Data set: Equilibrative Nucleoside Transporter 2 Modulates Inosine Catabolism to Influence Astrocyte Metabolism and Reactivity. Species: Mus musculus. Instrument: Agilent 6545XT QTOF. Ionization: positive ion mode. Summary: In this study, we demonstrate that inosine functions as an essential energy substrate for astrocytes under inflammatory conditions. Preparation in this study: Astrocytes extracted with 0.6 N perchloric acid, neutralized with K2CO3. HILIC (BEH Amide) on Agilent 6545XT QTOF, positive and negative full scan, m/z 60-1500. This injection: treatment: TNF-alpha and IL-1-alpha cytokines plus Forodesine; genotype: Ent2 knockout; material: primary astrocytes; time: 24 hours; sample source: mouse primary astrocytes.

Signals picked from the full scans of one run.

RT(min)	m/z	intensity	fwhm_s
14.00	194.117	2.9e2	5
14.01	288.289	3.2e2	21
14.02	391.284	3.0e2	7
14.03	139.075	3.6e2	4
14.04	96.081	3.6e2	7
14.05	82.914	3.4e2	4
14.05	85.065	3.3e2	5
14.06	153.138	3.5e2	7
14.08	152.070	3.9e2	13
14.11	139.094	3.9e2	12
14.11	391.284	2.9e2	9
14.12	183.101	2.7e2	4
14.13	194.117	3.0e2	9
14.15	129.102	8.5e2	23
14.15	96.080	3.1e2	5
14.19	137.097	2.8e2	3
14.19	421.328	2.5e2	4
14.20	82.065	3.3e2	3
14.21	125.071	3.8e2	8
14.22	81.913	4.0e2	33
14.22	153.138	2.9e2	4
14.25	485.430	2.9e2	19
14.26	113.060	3.6e2	8
14.26	195.138	3.0e2	7
14.29	162.899	3.9e2	79
14.30	115.076	4.1e2	6
14.31	222.113	3.5e2	17
14.33	82.914	3.0e2	13
14.34	153.138	3.2e2	11
14.35	237.196	3.6e2	5
14.35	99.972	3.0e2	11
14.35	146.926	2.7e2	4
14.37	158.012	3.0e2	7
14.37	82.065	3.0e2	8
14.39	104.107	1.0e3	44
14.41	427.377	3.4e2	10
14.43	126.021	3.1e2	13
14.44	169.085	3.0e2	13
14.45	74.096	3.6e2	11
14.45	125.071	3.5e2	16
14.45	234.917	3.3e2	14
14.45	146.926	2.7e2	4
14.46	103.086	3.6e2	11
14.46	143.117	2.6e2	5
14.47	113.060	3.4e2	7
14.48	115.076	3.3e2	10
14.50	109.101	3.5e2	7
14.50	143.018	2.7e2	3
14.53	121.101	4.2e2	10
14.58	113.060	3.3e2	4
14.58	143.018	2.8e2	2
14.60	81.913	3.1e2	14
14.61	101.060	3.1e2	8
14.61	181.124	2.4e2	2
14.62	112.095	3.6e2	21
14.66	152.070	4.5e2	12
14.68	421.329	2.5e2	4
14.69	263.145	4.4e2	22
14.69	125.025	4.0e2	10
14.69	169.085	2.9e2	13
14.69	105.954	3.4e2	3
14.69	222.112	3.0e2	9
14.72	96.080	3.5e2	6
14.73	74.096	3.7e2	11
14.74	139.095	3.3e2	8
14.74	122.096	3.2e2	3
14.75	82.914	3.6e2	9
14.75	109.101	3.3e2	5
14.76	112.095	3.3e2	13
14.78	241.002	2.7e2	10
14.79	105.954	2.5e2	2
14.80	125.071	4.1e2	11
14.82	139.095	3.1e2	5
14.84	234.917	3.5e2	16
14.86	101.060	4.2e2	19
14.86	99.973	4.0e2	14
14.86	139.075	3.4e2	6
14.86	288.288	2.9e2	25
14.86	391.284	2.8e2	2
14.87	110.071	3.7e2	30
14.88	146.926	2.7e2	2
14.88	421.328	2.4e2	2
14.89	372.830	3.2e2	23
14.90	121.101	4.2e2	42
14.92	169.085	3.8e2	4
14.93	74.096	3.1e2	6
14.96	113.060	4.5e2	70
14.98	122.097	3.7e2	2
14.98	393.285	2.7e2	3
15.00	125.071	3.2e2	11
15.00	146.926	2.9e2	4
15.03	237.195	4.4e2	52
15.03	222.112	4.2e2	41
15.03	421.328	3.4e2	5
15.04	399.346	2.5e2	6
15.05	263.145	3.6e2	7
15.06	82.914	3.1e2	12
15.08	372.829	3.3e2	7
15.09	96.080	3.2e2	5
15.09	99.978	3.0e2	5
